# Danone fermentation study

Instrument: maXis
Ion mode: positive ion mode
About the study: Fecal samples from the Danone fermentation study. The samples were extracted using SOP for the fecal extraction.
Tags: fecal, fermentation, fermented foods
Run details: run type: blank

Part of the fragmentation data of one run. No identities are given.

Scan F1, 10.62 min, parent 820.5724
[101.0979  20%; 229.1459  31%; 481.3071  16%; 685.4489  25%; 803.2325  26%; 816.5681  55%; 816.7213  19%; 817.0645  37%; 817.5867  23%; 818.0731  16%; 818.2172  17%; 818.5845  49%; 818.9083  20%; 820.5654  100%]

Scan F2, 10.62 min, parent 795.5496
[87.0422  15%; 117.0896  37%; 467.3160  24%; 496.3353  16%; 505.3345  28%; 525.3460  17%; 525.8531  25%; 582.3892  16%; 679.4603  27%; 737.5063  24%; 747.4815  28%; 791.5432  20%; 793.4957  100%; 795.5422  36%]

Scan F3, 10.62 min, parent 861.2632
[117.0944  13%; 157.1229  7%; 505.3528  5%; 525.3577  8%; 554.8793  5%; 583.3942  5%; 802.8837  10%; 803.2422  6%; 803.5642  7%; 858.0817  5%; 858.6207  5%; 859.2711  12%; 859.6071  22%; 861.2672  100%]

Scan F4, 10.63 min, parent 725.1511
[81.0307  7%; 87.0432  17%; 663.4553  9%; 685.4373  100%; 686.4387  33%; 687.4361  8%; 706.1536  7%; 706.8220  7%; 721.5097  7%; 722.5135  9%; 722.5944  7%; 723.4965  13%; 723.6148  8%; 725.1531  50%]

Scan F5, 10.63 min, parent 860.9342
[177.1196  5%; 409.2642  6%; 437.3010  6%; 554.3785  7%; 679.4691  5%; 684.4099  5%; 699.4848  6%; 802.8724  8%; 803.5396  8%; 857.6849  6%; 858.9092  6%; 859.2764  19%; 859.3636  5%; 860.9329  100%]

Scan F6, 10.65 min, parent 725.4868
[81.0304  7%; 87.0452  12%; 117.0900  7%; 258.1641  10%; 685.4352  100%; 686.4376  75%; 687.4393  10%; 706.1433  10%; 722.4844  9%; 723.1631  22%; 723.3813  6%; 723.5046  15%; 723.6144  7%; 725.4878  45%]

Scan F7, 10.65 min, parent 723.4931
[87.0435  21%; 89.0498  7%; 117.0882  7%; 158.9650  8%; 495.2567  13%; 685.4320  100%; 686.4334  30%; 699.4840  8%; 719.4924  11%; 719.9885  16%; 720.4764  13%; 721.5073  17%; 721.5864  9%; 721.6378  7%]

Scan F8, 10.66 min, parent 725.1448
[87.0440  9%; 117.0905  7%; 685.2942  6%; 685.4360  100%; 686.4352  34%; 687.4463  11%; 706.1498  7%; 706.4788  11%; 721.4550  6%; 721.5137  8%; 722.4993  9%; 723.1595  13%; 723.5002  21%; 725.1534  80%]

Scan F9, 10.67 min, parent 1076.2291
[88.0459  6%; 132.9882  6%; 287.1820  7%; 344.9017  6%; 682.3865  7%; 867.7857  8%; 913.6087  6%; 1053.2255  10%; 1073.2279  10%; 1073.2542  11%; 1073.7391  23%; 1073.9102  7%; 1074.2512  9%; 1076.2240  100%]

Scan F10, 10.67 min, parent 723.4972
[87.0423  7%; 117.0872  8%; 287.1812  9%; 316.2046  7%; 495.2667  6%; 685.4358  100%; 686.4421  29%; 687.4329  8%; 706.4722  8%; 719.8001  7%; 720.5028  7%; 721.5071  17%; 721.6304  9%; 723.4995  18%]

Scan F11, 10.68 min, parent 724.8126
[87.0439  19%; 203.1315  7%; 663.4514  5%; 664.4459  6%; 685.2845  5%; 685.3588  5%; 685.4331  62%; 686.4455  37%; 687.4517  7%; 721.5054  13%; 722.5204  10%; 722.5954  8%; 723.1669  11%; 724.8158  100%]

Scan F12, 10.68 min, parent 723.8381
[81.0313  11%; 87.0439  32%; 117.0906  11%; 203.1272  15%; 229.1416  11%; 258.1663  16%; 273.1894  10%; 685.4292  100%; 686.4431  56%; 687.4439  16%; 706.4891  11%; 720.5828  18%; 721.5064  43%; 723.8360  31%]

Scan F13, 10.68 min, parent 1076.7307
[87.0432  13%; 203.1285  6%; 457.2748  7%; 649.4332  7%; 997.6218  9%; 1047.2260  7%; 1053.7800  7%; 1073.2379  36%; 1073.3031  9%; 1073.4208  9%; 1073.7439  22%; 1074.2402  14%; 1074.7527  13%; 1076.7296  100%]

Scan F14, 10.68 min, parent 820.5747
[87.0443  70%; 117.0909  27%; 241.9643  32%; 287.1836  40%; 337.1013  28%; 421.3092  25%; 605.5330  27%; 682.9957  26%; 706.4879  28%; 802.8661  28%; 816.5580  100%; 817.0643  85%; 817.5684  44%; 818.5790  66%]

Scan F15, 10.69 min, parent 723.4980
[81.0314  9%; 87.0425  29%; 99.0784  7%; 203.1284  11%; 273.1882  7%; 325.2146  7%; 685.4340  100%; 686.4364  17%; 706.1684  6%; 720.0024  8%; 721.0067  7%; 721.5164  16%; 721.8464  10%; 723.5028  42%]

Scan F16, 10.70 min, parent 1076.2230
[87.0425  15%; 88.0451  9%; 157.1260  5%; 475.2833  6%; 591.3675  9%; 649.4163  6%; 1048.7263  8%; 1052.7343  10%; 1053.2347  12%; 1068.6146  5%; 1073.2692  7%; 1073.7463  7%; 1074.2681  17%; 1076.2347  100%]

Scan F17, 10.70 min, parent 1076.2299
[87.0438  5%; 204.1278  2%; 399.2485  2%; 475.2809  2%; 533.2915  2%; 822.2304  3%; 967.6680  3%; 973.0549  2%; 988.6618  3%; 1054.2330  3%; 1073.2501  19%; 1073.7635  23%; 1074.2576  11%; 1076.2281  100%]

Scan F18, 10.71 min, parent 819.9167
[82.0340  19%; 87.0436  48%; 229.1375  30%; 565.4231  23%; 803.2194  20%; 806.2101  18%; 815.5771  21%; 816.0692  100%; 816.5791  46%; 817.0764  38%; 817.9128  35%; 818.1036  20%; 818.2575  19%; 819.9050  53%]

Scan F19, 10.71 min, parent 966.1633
[122.9794  8%; 337.1356  9%; 445.9776  11%; 802.8943  9%; 921.6252  13%; 930.6334  14%; 942.8577  9%; 943.1624  11%; 961.6625  18%; 962.1633  14%; 962.6556  18%; 963.1801  11%; 963.6852  15%; 966.1685  100%]

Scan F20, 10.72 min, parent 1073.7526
[87.0426  100%; 117.0924  26%; 200.0544  20%; 326.8808  19%; 355.0706  20%; 725.4937  26%; 807.4888  20%; 1052.7288  41%; 1053.2246  49%; 1053.7220  25%; 1069.7145  23%; 1071.2872  42%; 1072.1265  20%; 1073.7467  60%]

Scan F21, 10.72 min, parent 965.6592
[293.2011  10%; 300.1601  10%; 563.3877  12%; 802.8794  11%; 820.6687  11%; 840.9528  12%; 930.6459  11%; 961.1600  32%; 961.6633  23%; 961.7432  17%; 962.2012  12%; 963.1752  15%; 963.6788  24%; 965.6605  100%]

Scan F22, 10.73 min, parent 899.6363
[87.0407  11%; 229.1584  10%; 371.2397  10%; 554.8840  12%; 559.5192  20%; 563.3864  11%; 612.9297  12%; 878.6051  24%; 879.1026  15%; 880.2636  13%; 896.1288  12%; 896.7360  11%; 897.9628  30%; 899.6275  100%]

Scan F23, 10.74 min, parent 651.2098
[149.9105  3%; 336.6810  2%; 337.1042  100%; 338.1071  20%; 339.1111  4%; 453.9730  3%; 492.6819  2%; 496.3330  3%; 647.4335  5%; 648.1066  5%; 648.4424  8%; 648.7822  2%; 649.4305  2%; 649.4631  4%]

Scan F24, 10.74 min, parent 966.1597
[87.0447  9%; 281.1450  10%; 667.7867  9%; 900.1182  11%; 923.4518  9%; 942.6519  12%; 961.6478  15%; 961.8923  11%; 962.2014  10%; 962.6561  13%; 963.2046  23%; 963.6867  27%; 964.1793  16%; 966.1519  100%]

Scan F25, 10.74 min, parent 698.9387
[87.0441  86%; 186.1231  43%; 222.9745  40%; 233.1767  66%; 291.0866  43%; 302.7130  44%; 309.2355  40%; 371.2314  44%; 389.2509  44%; 653.6744  40%; 681.2145  40%; 695.4933  87%; 695.9708  54%; 696.4843  100%]

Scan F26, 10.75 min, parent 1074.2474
[87.0465  27%; 117.0963  22%; 219.1374  19%; 417.2520  16%; 429.2793  17%; 493.2832  16%; 770.5236  15%; 1052.7338  18%; 1053.2244  51%; 1053.6978  31%; 1070.2269  16%; 1070.7692  52%; 1072.5316  19%; 1074.2527  100%]

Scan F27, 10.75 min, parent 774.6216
[226.9515  17%; 358.9004  11%; 448.3198  10%; 474.9767  11%; 635.4984  12%; 646.4694  9%; 696.4847  9%; 706.6365  100%; 707.6329  38%; 708.6395  9%; 772.0182  10%; 772.6099  10%; 772.8624  9%; 774.6270  14%]

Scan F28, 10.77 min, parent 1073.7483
[87.0417  58%; 88.0431  20%; 145.0864  43%; 203.1418  23%; 218.0735  19%; 261.1765  27%; 621.0244  22%; 803.5654  18%; 816.7795  22%; 863.6122  18%; 1051.7260  19%; 1052.7614  21%; 1070.7577  20%; 1073.7490  100%]

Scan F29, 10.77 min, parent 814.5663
[176.1364  25%; 273.1878  57%; 345.7190  39%; 364.1478  24%; 395.7662  30%; 531.4191  25%; 725.4790  36%; 793.5654  25%; 811.5859  38%; 812.0520  36%; 812.2072  25%; 812.5020  27%; 812.5544  100%; 812.7234  33%]

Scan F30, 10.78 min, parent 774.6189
[87.0396  8%; 226.9517  13%; 402.2393  8%; 523.3171  7%; 706.0736  7%; 706.6354  100%; 707.6395  39%; 725.1571  7%; 728.6239  16%; 737.5395  7%; 771.5627  7%; 771.6565  9%; 772.0168  8%; 772.8917  8%]

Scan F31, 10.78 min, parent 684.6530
[81.0318  48%; 282.2866  45%; 300.2895  41%; 365.1364  43%; 366.1327  71%; 367.1454  41%; 666.6547  47%; 667.6486  50%; 680.9263  31%; 680.9825  55%; 681.2164  38%; 681.4799  59%; 682.5796  38%; 684.6602  100%]

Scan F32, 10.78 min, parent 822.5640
[81.0314  11%; 87.0450  38%; 786.0225  11%; 803.2235  31%; 806.2184  15%; 818.5915  26%; 819.6675  12%; 819.9185  22%; 820.2324  29%; 820.5598  51%; 820.6574  14%; 820.9105  35%; 821.0585  20%; 822.5601  100%]

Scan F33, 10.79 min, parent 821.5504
[87.0440  25%; 203.1251  8%; 447.2989  10%; 455.3149  9%; 496.3323  8%; 685.4515  9%; 785.5202  11%; 802.8929  10%; 803.2215  15%; 818.5754  20%; 818.9211  8%; 819.6755  13%; 819.9069  26%; 821.5549  100%]

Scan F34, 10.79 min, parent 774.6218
[226.9535  7%; 447.2500  8%; 686.6579  7%; 706.5220  8%; 706.6327  100%; 707.6292  79%; 708.6274  18%; 725.8318  13%; 728.6059  11%; 770.4825  10%; 771.6217  8%; 771.9011  8%; 772.5338  7%; 772.6282  8%]

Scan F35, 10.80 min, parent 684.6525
[265.2638  47%; 282.2799  39%; 337.1065  45%; 365.1412  62%; 367.1434  46%; 602.7236  36%; 664.4515  77%; 666.6471  61%; 680.6514  35%; 680.9729  45%; 681.2177  62%; 681.4763  39%; 682.5707  46%; 684.6440  100%]

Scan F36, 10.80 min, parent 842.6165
[337.1080  17%; 603.4274  13%; 706.6407  100%; 707.6385  61%; 773.6016  18%; 821.0663  16%; 822.5693  19%; 823.2529  14%; 839.5864  16%; 839.6904  22%; 840.5775  17%; 840.8833  42%; 840.9364  16%; 841.0727  48%]

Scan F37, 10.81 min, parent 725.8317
[81.0314  6%; 87.0441  18%; 117.0896  8%; 175.1322  7%; 186.1238  6%; 215.1414  4%; 685.4339  40%; 686.4363  21%; 723.1606  27%; 723.4940  29%; 723.6089  5%; 723.8401  26%; 724.1774  22%; 725.8307  100%]

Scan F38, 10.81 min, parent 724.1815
[87.0439  36%; 117.0900  14%; 203.1278  11%; 233.1725  11%; 316.2076  14%; 337.0987  10%; 663.4558  10%; 685.4335  100%; 686.4384  32%; 718.5041  10%; 721.4376  12%; 721.5042  22%; 722.4972  10%; 724.1758  28%]

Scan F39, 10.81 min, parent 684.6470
[87.0452  31%; 264.2666  33%; 282.2817  43%; 300.2831  36%; 338.1077  27%; 366.1389  47%; 367.1415  26%; 648.6208  24%; 666.6535  32%; 680.9770  28%; 681.2100  40%; 681.4699  23%; 681.7194  22%; 684.6548  100%]

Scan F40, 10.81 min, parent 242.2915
[85.1045  59%; 90.9751  36%; 106.9497  44%; 158.9635  41%; 175.0351  100%; 184.9749  46%]

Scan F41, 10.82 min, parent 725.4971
[81.0318  6%; 87.0430  12%; 175.1314  5%; 200.1193  4%; 203.1307  5%; 229.1393  4%; 233.1732  6%; 337.1082  4%; 685.4355  31%; 686.4413  16%; 723.1552  12%; 723.5017  7%; 723.8372  20%; 725.4957  100%]

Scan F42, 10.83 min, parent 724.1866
[81.0321  24%; 87.0440  18%; 157.1025  10%; 175.1347  10%; 233.1723  10%; 295.8556  12%; 365.1312  10%; 447.2959  10%; 685.4346  100%; 686.4442  32%; 721.5151  11%; 721.6310  9%; 722.5194  16%; 724.1782  19%]

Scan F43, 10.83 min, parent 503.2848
[133.0895  10%; 172.9844  7%; 191.0640  9%; 262.9554  7%; 269.0083  7%; 337.1127  7%; 364.9810  7%; 365.1360  22%; 366.1280  8%; 401.0769  8%; 457.2840  22%; 501.3524  11%; 501.3980  12%; 503.2796  100%]

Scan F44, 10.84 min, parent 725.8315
[81.0312  7%; 87.0437  12%; 117.0907  6%; 175.1369  11%; 200.1209  5%; 273.1853  4%; 685.4355  44%; 686.4431  20%; 687.4400  6%; 723.1652  9%; 723.4984  10%; 723.8504  10%; 724.1773  13%; 725.8308  100%]

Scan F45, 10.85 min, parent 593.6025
[169.0448  6%; 218.9106  6%; 309.3253  20%; 310.3122  100%; 311.2736  6%; 311.3138  31%; 327.3341  29%; 337.1068  10%; 340.4219  7%; 346.9984  6%; 522.9799  7%; 590.0676  6%; 590.4031  9%; 593.5994  80%]

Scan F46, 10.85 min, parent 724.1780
[81.0320  18%; 87.0427  17%; 186.1244  15%; 215.1513  11%; 233.1742  13%; 273.1864  16%; 389.2479  11%; 685.4370  100%; 686.4409  44%; 687.4573  16%; 721.4910  16%; 721.5289  16%; 722.5283  14%; 724.1776  17%]

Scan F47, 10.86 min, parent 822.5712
[267.1757  7%; 513.3737  10%; 780.3618  7%; 785.5211  7%; 786.5385  9%; 803.5577  16%; 805.4926  7%; 819.5909  7%; 819.9006  8%; 820.2227  13%; 820.5718  32%; 820.9156  10%; 821.0532  13%; 822.5656  100%]

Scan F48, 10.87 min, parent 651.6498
[337.0095  2%; 337.1039  100%; 338.1062  33%; 339.1168  4%; 493.6587  2%; 496.3482  3%; 648.1088  7%; 648.3785  3%; 648.4354  12%; 649.4041  2%; 649.4391  3%; 649.4659  3%; 649.5439  2%]

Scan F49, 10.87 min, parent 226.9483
[90.9758  100%; 91.9784  4%; 117.9809  6%; 119.9699  5%; 143.9579  12%; 158.9626  19%; 162.9716  4%; 168.0698  6%; 184.9918  9%]

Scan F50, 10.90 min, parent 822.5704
[87.0453  6%; 437.2849  6%; 525.3502  6%; 615.5771  8%; 626.4117  6%; 802.8835  6%; 818.5858  6%; 819.5865  6%; 819.9143  12%; 820.2308  12%; 820.5668  21%; 820.9011  15%; 821.0609  7%; 822.5623  100%]

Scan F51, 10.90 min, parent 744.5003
[87.0454  54%; 200.1192  32%; 206.1349  27%; 233.1693  22%; 337.1021  23%; 365.2339  24%; 489.3563  21%; 725.1342  28%; 725.4935  36%; 741.4937  26%; 741.9891  49%; 742.5092  51%; 742.8510  36%; 744.5029  100%]

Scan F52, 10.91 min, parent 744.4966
[87.0436  21%; 186.1255  9%; 203.1268  9%; 229.1418  17%; 287.1855  11%; 461.3455  10%; 675.4620  9%; 725.4884  19%; 726.1591  10%; 740.5931  9%; 741.9822  18%; 742.5164  28%; 742.8500  25%; 744.4971  100%]

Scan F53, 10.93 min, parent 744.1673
[81.0285  11%; 87.0446  17%; 117.0904  21%; 203.1276  16%; 315.2050  11%; 337.1031  14%; 353.8893  19%; 429.4191  12%; 719.4752  12%; 724.4966  10%; 740.6809  17%; 741.4965  23%; 742.5079  22%; 744.1624  100%]

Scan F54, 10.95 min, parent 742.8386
[87.0428  51%; 117.0869  41%; 203.1445  36%; 244.1657  38%; 287.1927  46%; 337.0995  46%; 531.3232  48%; 725.4938  52%; 738.9983  38%; 739.4702  63%; 739.6052  46%; 740.1428  37%; 740.6270  45%; 742.8477  100%]

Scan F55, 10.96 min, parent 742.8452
[87.0414  77%; 101.0939  30%; 200.1228  35%; 258.1685  55%; 295.8643  31%; 319.2131  35%; 345.2283  51%; 676.6215  29%; 728.8090  30%; 739.1426  33%; 740.5112  34%; 740.8593  44%; 741.2020  66%; 742.8405  100%]

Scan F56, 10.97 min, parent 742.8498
[87.0444  42%; 99.0787  31%; 200.1188  24%; 226.9472  16%; 295.8721  17%; 334.8881  20%; 720.4705  17%; 724.9632  20%; 725.1457  17%; 725.4736  17%; 739.0102  23%; 740.5013  18%; 741.1854  23%; 742.8389  100%]

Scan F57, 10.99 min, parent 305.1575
[90.9764  3%; 91.0579  5%; 113.0613  2%; 165.1396  2%; 170.9637  2%; 207.0956  2%; 212.2390  10%; 235.0729  2%; 245.0402  3%; 260.9664  3%; 303.1382  4%; 303.2663  3%; 305.1560  100%]

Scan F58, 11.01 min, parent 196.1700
[83.0890  10%; 95.0830  6%; 99.0832  9%; 111.0968  7%; 137.1084  3%; 137.1316  3%; 154.0646  5%; 154.1557  7%; 155.1438  22%; 178.1658  4%; 180.1269  6%; 196.1675  100%]

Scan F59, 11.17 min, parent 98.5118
[78.0006  4%; 80.9732  2%; 86.0072  7%; 86.8733  3%; 87.0034  100%; 88.0024  4%; 88.9572  4%; 90.9473  3%; 92.0023  4%; 95.0117  4%; 95.9645  3%; 96.0098  69%; 96.9844  4%; 97.0097  27%]

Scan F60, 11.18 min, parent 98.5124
[77.9991  6%; 80.9734  4%; 82.9978  4%; 84.9452  3%; 86.0068  4%; 87.0039  97%; 88.0014  10%; 90.9475  13%; 95.9343  3%; 96.0091  100%; 96.0742  3%; 97.0090  29%]
